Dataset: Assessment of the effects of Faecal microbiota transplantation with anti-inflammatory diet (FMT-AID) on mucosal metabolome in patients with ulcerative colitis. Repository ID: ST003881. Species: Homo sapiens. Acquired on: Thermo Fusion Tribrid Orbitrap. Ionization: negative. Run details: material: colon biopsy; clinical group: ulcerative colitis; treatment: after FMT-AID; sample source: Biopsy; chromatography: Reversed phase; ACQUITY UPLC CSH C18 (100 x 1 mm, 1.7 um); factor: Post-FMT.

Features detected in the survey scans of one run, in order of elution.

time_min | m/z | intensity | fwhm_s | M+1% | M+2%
11.45 | 419.302 | 1.4e5 | 7 | 21 | -
11.45 | 227.202 | 1.1e5 | 9 | - | -
11.45 | 369.205 | 1.1e5 | 7 | - | -
11.45 | 327.127 | 8.2e4 | 7 | - | -
11.45 | 478.331 | 8.0e4 | 10 | 22 | -
11.45 | 417.334 | 6.3e4 | 10 | - | -
11.45 | 409.273 | 4.6e4 | 7 | - | -
11.45 | 112.052 | 3.9e4 | 161 | - | -
11.45 | 309.154 | 3.3e4 | 82 | - | -
11.45 | 468.310 | 3.2e4 | 7 | - | -
11.45 | 375.133 | 2.7e4 | 7 | - | -
11.45 | 395.242 | 2.7e4 | 10 | - | -
11.45 | 596.394 | 1.6e4 | 10 | - | -
11.45 | 342.265 | 1.5e4 | 7 | - | -
11.45 | 474.287 | 1.2e4 | 32 | - | -
11.45 | 754.541 | 1.1e4 | 15 | - | -
11.48 | 592.363 | 9.5e4 | 10 | 35 | -
11.48 | 359.296 | 7.0e4 | 10 | 23 | -
11.48 | 743.546 | 4.9e4 | 57 | - | -
11.48 | 427.180 | 3.9e4 | 10 | - | -
11.48 | 516.347 | 2.7e4 | 9 | - | -
11.48 | 449.151 | 2.1e4 | 78 | - | -
11.48 | 142.051 | 1.1e4 | 14 | - | -
11.51 | 714.510 | 9.5e4 | 26 | 44 | -
11.51 | 789.226 | 6.4e4 | 14 | 40 | -
11.51 | 354.151 | 4.4e4 | 10 | - | -
11.51 | 790.541 | 3.5e4 | 34 | - | -
11.51 | 339.254 | 3.3e4 | 14 | - | -
11.51 | 885.552 | 1.3e4 | 22 | - | -
11.54 | 738.510 | 1.6e5 | 26 | 49 | -
11.54 | 508.342 | 1.2e5 | 10 | 27 | -
11.54 | 377.143 | 4.7e4 | 9 | - | -
11.54 | 725.534 | 2.8e4 | 29 | - | -
11.54 | 720.270 | 2.2e4 | 12 | - | -
11.54 | 808.742 | 2.0e4 | 9 | - | -
11.54 | 345.205 | 1.9e4 | 7 | - | -
11.54 | 217.952 | 1.5e4 | 52 | - | -
11.54 | 533.290 | 1.5e4 | 49 | - | -
11.54 | 162.020 | 1.2e4 | 29 | - | -
11.57 | 369.174 | 4.3e4 | 14 | - | -
11.57 | 550.352 | 3.5e4 | 7 | - | -
11.57 | 855.597 | 2.4e4 | 39 | - | -
11.57 | 489.287 | 2.1e4 | 34 | - | -
11.57 | 309.171 | 1.6e4 | 12 | - | -
11.57 | 297.144 | 1.3e4 | 45 | - | -
11.57 | 686.514 | 1.1e4 | 15 | - | -
11.60 | 568.363 | 1.7e5 | 8 | 27 | -
11.60 | 489.254 | 3.9e4 | 14 | - | -
11.60 | 269.249 | 2.5e4 | 12 | - | -
11.60 | 728.526 | 2.0e4 | 30 | - | -
11.60 | 455.248 | 1.9e4 | 78 | - | -
11.60 | 221.131 | 1.6e4 | 65 | - | -
11.60 | 276.161 | 1.2e4 | 10 | - | -
11.60 | 674.514 | 1.2e4 | 15 | - | -
11.62 | 443.248 | 1.5e5 | 14 | 16 | -
11.62 | 530.287 | 1.0e5 | 8 | 25 | -
11.62 | 341.180 | 5.9e4 | 156 | 21 | -
11.62 | 370.297 | 5.6e4 | 7 | - | -
11.62 | 580.363 | 3.7e4 | 8 | - | -
11.62 | 562.225 | 3.3e4 | 8 | - | -
11.62 | 786.567 | 2.1e4 | 37 | - | -
11.62 | 816.578 | 2.0e4 | 49 | 52 | -
11.62 | 872.565 | 1.8e4 | 35 | - | -
11.62 | 266.161 | 1.1e4 | 36 | - | -
11.65 | 596.527 | 5.6e4 | 32 | 43 | -
11.65 | 724.530 | 3.6e4 | 12 | - | -
11.65 | 418.246 | 2.6e4 | 150 | - | -
11.65 | 612.522 | 2.5e4 | 15 | - | -
11.65 | 410.328 | 2.1e4 | 12 | - | -
11.65 | 171.947 | 1.8e4 | 31 | - | -
11.65 | 812.583 | 1.7e4 | 35 | - | -
11.65 | 852.578 | 1.3e4 | 10 | - | -
11.65 | 313.148 | 1.3e4 | 33 | - | -
11.68 | 828.578 | 1.3e5 | 29 | 50 | -
11.68 | 779.565 | 1.0e5 | 32 | - | -
11.68 | 307.265 | 8.6e4 | 13 | 23 | -
11.68 | 621.522 | 6.4e4 | 17 | 43 | -
11.68 | 353.143 | 5.8e4 | 10 | - | -
11.68 | 492.310 | 5.1e4 | 10 | - | -
11.68 | 566.516 | 3.4e4 | 22 | 37 | -
11.68 | 155.002 | 2.9e4 | 134 | - | -
11.68 | 614.538 | 2.8e4 | 15 | - | -
11.68 | 824.547 | 2.6e4 | 25 | 48 | -
11.68 | 548.298 | 2.0e4 | 7 | - | -
11.68 | 640.517 | 1.7e4 | 17 | - | -
11.68 | 600.521 | 1.7e4 | 14 | - | -
11.68 | 355.195 | 1.7e4 | 66 | - | -
11.68 | 408.191 | 1.6e4 | 47 | - | -
11.71 | 253.217 | 1.5e5 | 12 | 13 | -
11.71 | 530.326 | 8.0e4 | 10 | 31 | -
11.71 | 626.537 | 5.5e4 | 15 | 37 | -
11.71 | 601.508 | 4.7e4 | 25 | - | -
11.71 | 744.425 | 4.1e4 | 12 | 50 | -
11.71 | 401.149 | 3.4e4 | 12 | - | -
11.71 | 536.506 | 3.0e4 | 15 | - | -
11.71 | 419.258 | 2.9e4 | 149 | - | -
11.71 | 83.063 | 2.4e4 | 25 | - | -
11.71 | 383.176 | 2.3e4 | 10 | - | -
11.71 | 330.900 | 2.3e4 | 56 | - | -
11.71 | 774.529 | 1.8e4 | 22 | - | -
11.71 | 789.586 | 1.7e4 | 25 | - | -
11.71 | 311.180 | 1.7e4 | 22 | - | -
11.71 | 498.290 | 1.5e4 | 49 | - | -
11.71 | 846.550 | 1.1e4 | 12 | - | -
11.74 | 146.923 | 1.0e5 | 29 | - | -
11.74 | 353.307 | 3.5e4 | 17 | - | -
11.74 | 375.276 | 2.0e4 | 7 | - | -
11.74 | 672.507 | 2.0e4 | 8 | - | -
11.74 | 289.148 | 1.8e4 | 113 | - | -
11.74 | 598.309 | 1.8e4 | 32 | - | -
11.74 | 621.307 | 1.3e4 | 15 | - | -
11.77 | 552.368 | 2.1e5 | 10 | 28 | -
11.77 | 194.924 | 7.4e4 | 51 | - | -
11.77 | 622.410 | 6.6e4 | 15 | 39 | -
11.77 | 574.424 | 6.2e4 | 13 | 35 | -
11.77 | 815.555 | 4.3e4 | 32 | 43 | -
11.77 | 102.933 | 4.2e4 | 49 | - | -
11.77 | 148.939 | 3.4e4 | 53 | - | -
11.77 | 780.569 | 2.6e4 | 30 | - | -
11.77 | 150.934 | 1.3e4 | 49 | - | -
11.77 | 366.144 | 1.2e4 | 16 | - | -
11.77 | 174.960 | 1.2e4 | 14 | - | -
11.77 | 114.990 | 1.2e4 | 19 | - | -
11.77 | 164.072 | 1.2e4 | 41 | - | -
11.77 | 256.236 | 1.1e4 | 13 | - | -
11.79 | 778.562 | 2.2e5 | 32 | - | -
11.79 | 407.188 | 6.7e4 | 54 | - | -
11.79 | 319.228 | 6.3e4 | 10 | - | -
11.79 | 650.499 | 5.6e4 | 21 | 43 | -
11.79 | 666.463 | 3.9e4 | 27 | - | -
11.79 | 148.919 | 3.5e4 | 60 | - | -
11.79 | 518.287 | 2.9e4 | 11 | - | -
11.79 | 401.292 | 2.2e4 | 8 | - | -
11.79 | 595.290 | 2.2e4 | 38 | - | -
11.79 | 800.546 | 2.2e4 | 30 | 53 | -
11.79 | 66.611 | 2.1e4 | 22 | - | -
11.79 | 461.160 | 1.7e4 | 30 | - | -
11.79 | 750.575 | 1.5e4 | 21 | - | -
11.79 | 833.515 | 1.4e4 | 18 | - | -
11.79 | 132.982 | 1.2e4 | 18 | - | -
11.79 | 161.948 | 1.1e4 | 13 | - | -
11.82 | 379.157 | 1.1e5 | 49 | 20 | -
11.82 | 417.242 | 1.1e5 | 147 | - | -
11.82 | 619.290 | 9.7e4 | 37 | 31 | -
11.82 | 146.961 | 9.7e4 | 60 | - | -
11.82 | 160.977 | 9.0e4 | 47 | - | -
11.82 | 571.290 | 8.8e4 | 33 | 29 | -
11.82 | 471.243 | 8.0e4 | 59 | 27 | -
11.82 | 599.321 | 7.1e4 | 35 | 33 | -
11.82 | 328.904 | 5.5e4 | 58 | - | -
11.82 | 322.887 | 4.3e4 | 32 | - | -
11.82 | 426.227 | 2.7e4 | 76 | - | -
11.82 | 74.273 | 2.5e4 | 23 | - | -
11.82 | 394.176 | 2.4e4 | 66 | - | -
11.82 | 514.286 | 2.2e4 | 50 | - | -
11.82 | 311.161 | 1.7e4 | 35 | - | -
11.82 | 324.883 | 1.7e4 | 35 | - | -
11.82 | 455.143 | 1.4e4 | 18 | - | -
11.82 | 333.136 | 1.3e4 | 18 | - | -
11.82 | 764.557 | 1.1e4 | 13 | - | -
11.82 | 185.118 | 1.1e4 | 14 | - | -
11.82 | 411.094 | 1.0e4 | 13 | - | -
11.85 | 192.929 | 2.0e5 | 56 | - | -
11.85 | 209.095 | 1.2e5 | 145 | - | -
11.85 | 522.285 | 1.1e5 | 37 | 23 | -
11.85 | 464.315 | 8.5e4 | 15 | 26 | -
11.85 | 304.914 | 7.5e4 | 39 | - | -
11.85 | 660.370 | 7.3e4 | 15 | 46 | -
11.85 | 365.141 | 6.4e4 | 45 | - | -
11.85 | 597.306 | 5.6e4 | 35 | - | -
11.85 | 327.164 | 4.1e4 | 150 | - | -
11.85 | 737.538 | 3.7e4 | 33 | 39 | 34
11.85 | 510.254 | 2.8e4 | 45 | - | -
11.85 | 390.875 | 2.6e4 | 35 | - | -
11.85 | 328.890 | 2.2e4 | 40 | - | -
11.85 | 367.159 | 2.0e4 | 32 | - | -
11.85 | 295.138 | 2.0e4 | 73 | - | -
11.85 | 441.127 | 1.8e4 | 23 | - | -
11.85 | 447.144 | 1.5e4 | 35 | - | -
11.85 | 278.875 | 1.5e4 | 27 | - | -
11.85 | 447.135 | 1.4e4 | 51 | - | -
11.85 | 336.160 | 1.3e4 | 32 | - | -
11.85 | 458.862 | 1.1e4 | 21 | - | -
11.87 | 435.252 | 1.2e5 | 28 | - | -
11.87 | 226.966 | 7.3e4 | 70 | - | -
11.87 | 207.012 | 5.9e4 | 33 | - | -
11.87 | 260.916 | 5.8e4 | 67 | - | -
11.87 | 512.270 | 5.0e4 | 44 | - | -
11.87 | 372.902 | 3.2e4 | 39 | - | -
11.87 | 396.892 | 2.6e4 | 58 | - | -
11.87 | 288.937 | 2.6e4 | 53 | - | -
11.87 | 437.268 | 2.3e4 | 130 | - | -
11.87 | 136.894 | 2.0e4 | 44 | - | -
11.87 | 544.269 | 1.4e4 | 26 | - | -
11.87 | 356.176 | 1.2e4 | 15 | - | -
11.90 | 310.931 | 1.5e5 | 61 | - | -
11.90 | 409.237 | 6.6e4 | 28 | 24 | -
11.90 | 260.902 | 4.3e4 | 37 | - | -
11.90 | 178.949 | 3.9e4 | 70 | - | -
11.90 | 528.264 | 2.6e4 | 35 | - | -
11.90 | 262.912 | 2.2e4 | 73 | - | -
11.90 | 339.165 | 2.2e4 | 116 | - | -
11.90 | 552.332 | 1.9e4 | 25 | - | -
11.90 | 534.357 | 1.8e4 | 13 | - | -
11.90 | 795.553 | 1.7e4 | 27 | - | -
11.90 | 254.623 | 1.6e4 | 20 | - | -
11.90 | 664.418 | 1.4e4 | 15 | - | -
11.93 | 98.939 | 1.2e5 | 35 | - | -
11.93 | 378.919 | 7.1e4 | 58 | - | -
11.93 | 115.918 | 4.5e4 | 28 | - | -
11.93 | 124.894 | 3.5e4 | 74 | - | -
11.93 | 159.947 | 2.0e4 | 30 | - | -
11.93 | 325.149 | 1.7e4 | 57 | - | -
11.93 | 244.986 | 1.6e4 | 32 | - | -
11.93 | 383.143 | 1.6e4 | 21 | - | -
11.93 | 369.128 | 1.5e4 | 23 | - | -
11.93 | 173.995 | 1.4e4 | 59 | - | -
11.93 | 176.952 | 1.2e4 | 44 | - | -
11.93 | 768.533 | 1.1e4 | 15 | - | -
11.95 | 187.007 | 1.6e5 | 25 | 8 | -
11.95 | 259.028 | 1.5e5 | 71 | - | -
11.95 | 203.002 | 6.4e4 | 23 | - | -
11.95 | 110.976 | 4.9e4 | 42 | - | -
11.95 | 117.936 | 3.8e4 | 37 | - | -
11.95 | 136.863 | 2.8e4 | 10 | - | -
11.95 | 136.872 | 1.9e4 | 8 | - | -
11.95 | 270.862 | 1.7e4 | 46 | - | -
11.95 | 578.347 | 1.6e4 | 33 | - | -
11.95 | 179.071 | 1.3e4 | 13 | - | -
11.95 | 294.886 | 1.2e4 | 32 | - | -
11.95 | 126.891 | 1.2e4 | 12 | - | -
11.95 | 496.269 | 1.1e4 | 15 | - | -
11.98 | 170.833 | 1.4e5 | 12 | - | -
11.98 | 191.946 | 1.4e5 | 50 | - | -
11.98 | 168.836 | 8.3e4 | 12 | - | -
11.98 | 151.040 | 6.8e4 | 83 | - | -
11.98 | 102.932 | 6.2e4 | 40 | - | -
11.98 | 172.830 | 5.7e4 | 13 | - | -
11.98 | 546.283 | 3.2e4 | 28 | - | -
11.98 | 243.033 | 2.9e4 | 44 | - | -
11.98 | 257.049 | 2.6e4 | 30 | - | -
11.98 | 100.935 | 2.5e4 | 30 | - | -
11.98 | 182.900 | 2.3e4 | 62 | - | -
11.98 | 188.986 | 1.5e4 | 22 | - | -
11.98 | 174.960 | 1.5e4 | 10 | - | -
11.98 | 100.936 | 1.0e4 | 15 | - | -
12.01 | 117.919 | 1.9e5 | 39 | - | -
12.01 | 117.925 | 5.4e4 | 37 | - | -
12.01 | 198.932 | 4.8e4 | 77 | - | -
12.01 | 212.002 | 2.5e4 | 34 | - | -
12.01 | 440.890 | 2.0e4 | 46 | - | -
12.01 | 132.948 | 1.9e4 | 27 | - | -
12.01 | 298.985 | 1.6e4 | 27 | - | -
12.01 | 126.890 | 1.4e4 | 57 | - | -
12.01 | 114.990 | 1.2e4 | 18 | - | -
12.01 | 266.919 | 1.1e4 | 19 | - | -
12.01 | 398.887 | 1.0e4 | 17 | - | -
12.04 | 208.921 | 4.7e4 | 27 | - | -
12.04 | 246.887 | 4.1e4 | 81 | - | -
12.04 | 189.931 | 3.5e4 | 72 | - | -
12.04 | 197.963 | 2.5e4 | 33 | - | -
12.04 | 134.922 | 2.0e4 | 41 | - | -
12.04 | 175.969 | 1.7e4 | 62 | - | -
12.04 | 260.032 | 1.6e4 | 28 | - | -
12.04 | 174.960 | 1.5e4 | 14 | - | -
12.04 | 231.992 | 1.4e4 | 36 | - | -
12.04 | 436.877 | 1.4e4 | 40 | - | -
12.04 | 237.924 | 1.3e4 | 12 | - | -
12.04 | 169.014 | 1.2e4 | 28 | - | -
12.04 | 306.077 | 1.2e4 | 32 | - | -
12.07 | 114.934 | 2.2e5 | 91 | - | -
12.07 | 133.923 | 9.3e4 | 34 | - | -
12.07 | 115.923 | 6.3e4 | 12 | - | -
12.07 | 130.929 | 3.1e4 | 39 | - | -
12.07 | 181.917 | 3.0e4 | 60 | - | -
12.07 | 188.903 | 2.5e4 | 48 | - | -
12.07 | 284.878 | 2.1e4 | 20 | - | -
12.07 | 209.919 | 2.0e4 | 39 | - | -
12.07 | 268.869 | 1.8e4 | 74 | - | -
12.07 | 115.925 | 1.6e4 | 14 | - | -
12.07 | 219.833 | 1.3e4 | 8 | - | -
12.07 | 229.893 | 1.3e4 | 12 | - | -
12.07 | 293.176 | 1.0e4 | 26 | - | -
12.09 | 215.922 | 1.6e5 | 28 | - | -
12.09 | 135.895 | 8.2e4 | 62 | - | -
12.09 | 136.863 | 7.5e4 | 8 | - | -
12.09 | 200.859 | 7.1e4 | 15 | - | -
12.09 | 185.911 | 5.3e4 | 24 | - | -
12.09 | 191.919 | 5.3e4 | 20 | - | -
12.09 | 199.851 | 4.1e4 | 21 | - | -
12.09 | 132.900 | 3.6e4 | 57 | - | -
12.09 | 131.915 | 3.6e4 | 45 | - | -
12.09 | 142.929 | 3.4e4 | 40 | - | -
12.09 | 161.913 | 2.7e4 | 40 | - | -
12.09 | 230.870 | 2.5e4 | 19 | - | -
12.09 | 242.976 | 2.0e4 | 28 | - | -
12.09 | 243.899 | 1.8e4 | 12 | - | -
12.09 | 145.942 | 1.8e4 | 75 | - | -
12.09 | 217.901 | 1.7e4 | 26 | - | -
12.09 | 201.859 | 1.6e4 | 10 | - | -
12.09 | 270.971 | 1.5e4 | 24 | - | -
12.09 | 250.888 | 1.5e4 | 60 | - | -
12.09 | 293.783 | 1.5e4 | 8 | - | -
12.09 | 130.937 | 1.5e4 | 66 | - | -
12.09 | 343.865 | 1.5e4 | 9 | - | -
12.09 | 249.844 | 1.5e4 | 15 | - | -
12.09 | 193.816 | 1.4e4 | 7 | - | -
12.09 | 174.926 | 1.4e4 | 49 | - | -
12.09 | 122.975 | 1.3e4 | 51 | - | -
12.09 | 197.009 | 1.3e4 | 23 | - | -
12.09 | 189.861 | 1.3e4 | 14 | - | -
12.12 | 173.926 | 1.5e5 | 69 | - | -
12.12 | 506.197 | 8.9e4 | 20 | 28 | -
12.12 | 145.923 | 7.8e4 | 40 | - | -
12.12 | 232.915 | 6.1e4 | 75 | - | -
12.12 | 137.892 | 2.3e4 | 59 | - | -
12.12 | 130.946 | 2.3e4 | 28 | - | -
12.12 | 315.975 | 2.1e4 | 19 | - | -
12.12 | 98.949 | 1.9e4 | 24 | - | -
12.12 | 97.931 | 1.6e4 | 43 | - | -
12.12 | 327.921 | 1.5e4 | 46 | - | -
12.12 | 174.952 | 1.3e4 | 50 | - | -
12.12 | 158.892 | 1.2e4 | 54 | - | -
12.15 | 101.941 | 6.1e4 | 83 | - | -
12.15 | 216.854 | 3.9e4 | 50 | - | -
12.15 | 201.906 | 3.6e4 | 66 | - | -
12.15 | 259.934 | 3.2e4 | 50 | - | -
12.15 | 446.907 | 3.0e4 | 48 | - | -
12.15 | 100.926 | 3.0e4 | 43 | - | -
12.15 | 234.912 | 2.0e4 | 82 | - | -
12.15 | 216.937 | 1.9e4 | 79 | - | -
12.15 | 216.922 | 1.6e4 | 19 | - | -
12.15 | 318.875 | 1.6e4 | 58 | - | -
12.15 | 136.932 | 1.5e4 | 86 | - | -
12.15 | 318.738 | 1.3e4 | 14 | - | -
12.15 | 386.863 | 1.3e4 | 28 | - | -
12.15 | 152.978 | 1.2e4 | 33 | - | -
12.15 | 134.897 | 1.2e4 | 30 | - | -
12.18 | 129.976 | 2.4e5 | 55 | - | -
12.18 | 248.961 | 1.9e5 | 87 | - | -
12.18 | 129.936 | 1.5e5 | 60 | - | -
12.18 | 184.916 | 4.5e4 | 89 | - | -
12.18 | 194.906 | 4.4e4 | 47 | - | -
12.18 | 300.902 | 4.3e4 | 67 | - | -
12.18 | 211.883 | 3.7e4 | 30 | - | -
12.18 | 384.936 | 3.0e4 | 57 | - | -
12.18 | 177.903 | 2.7e4 | 42 | - | -
12.18 | 368.890 | 2.6e4 | 65 | - | -
12.18 | 437.241 | 2.5e4 | 21 | - | -
12.18 | 252.904 | 1.2e4 | 42 | - | -
12.18 | 174.960 | 1.1e4 | 14 | - | -
12.18 | 508.877 | 1.1e4 | 29 | - | -
12.18 | 395.909 | 1.0e4 | 26 | - | -
12.21 | 420.251 | 9.2e4 | 39 | 23 | -
12.21 | 213.880 | 2.9e4 | 42 | - | -
12.21 | 294.954 | 2.8e4 | 70 | - | -
12.21 | 83.931 | 1.9e4 | 43 | - | -
12.21 | 138.890 | 1.5e4 | 67 | - | -
12.21 | 171.947 | 1.4e4 | 48 | - | -
12.21 | 410.222 | 1.3e4 | 21 | - | -
12.21 | 265.951 | 1.2e4 | 33 | - | -
12.21 | 118.899 | 1.1e4 | 32 | - | -
12.21 | 85.946 | 1.1e4 | 9 | - | -
12.21 | 153.019 | 1.0e4 | 29 | - | -
12.24 | 192.993 | 2.8e4 | 38 | - | -
12.24 | 150.983 | 1.8e4 | 52 | - | -
12.24 | 452.923 | 1.7e4 | 61 | - | -
12.24 | 514.894 | 1.7e4 | 46 | - | -
12.24 | 257.919 | 1.4e4 | 44 | - | -
12.24 | 189.921 | 1.1e4 | 26 | - | -
12.27 | 140.986 | 1.1e5 | 62 | - | -
12.27 | 113.989 | 4.2e4 | 115 | - | -
12.27 | 316.739 | 2.7e4 | 47 | - | -
12.27 | 115.918 | 2.1e4 | 7 | - | -
12.27 | 222.948 | 1.8e4 | 62 | - | -
12.27 | 374.245 | 1.7e4 | 33 | - | -
12.27 | 333.938 | 1.5e4 | 42 | - | -
12.27 | 232.932 | 1.1e4 | 67 | - | -
12.30 | 316.948 | 9.2e4 | 79 | - | -
12.30 | 228.960 | 2.3e4 | 42 | - | -
12.30 | 170.944 | 2.2e4 | 78 | - | -
12.30 | 374.907 | 1.8e4 | 73 | - | -
12.30 | 362.941 | 1.7e4 | 58 | - | -
12.30 | 198.840 | 1.4e4 | 26 | - | -
12.30 | 264.935 | 1.4e4 | 65 | - | -
12.30 | 228.799 | 1.3e4 | 40 | - | -
12.33 | 180.973 | 1.2e5 | 101 | - | -
12.33 | 166.924 | 9.4e4 | 86 | - | -
12.33 | 178.978 | 7.5e4 | 69 | - | -
12.33 | 130.983 | 3.5e4 | 87 | - | -
12.33 | 243.890 | 2.5e4 | 52 | - | -
12.33 | 112.988 | 1.5e4 | 25 | - | -
12.33 | 163.978 | 1.3e4 | 25 | - | -
12.33 | 236.858 | 1.3e4 | 35 | - | -
12.33 | 215.033 | 1.1e4 | 12 | - | -
12.36 | 235.858 | 4.9e4 | 56 | - | -
12.36 | 207.967 | 3.2e4 | 37 | - | -
12.36 | 152.002 | 1.1e4 | 19 | - | -
12.39 | 222.886 | 1.3e4 | 64 | - | -
12.39 | 256.847 | 1.3e4 | 74 | - | -
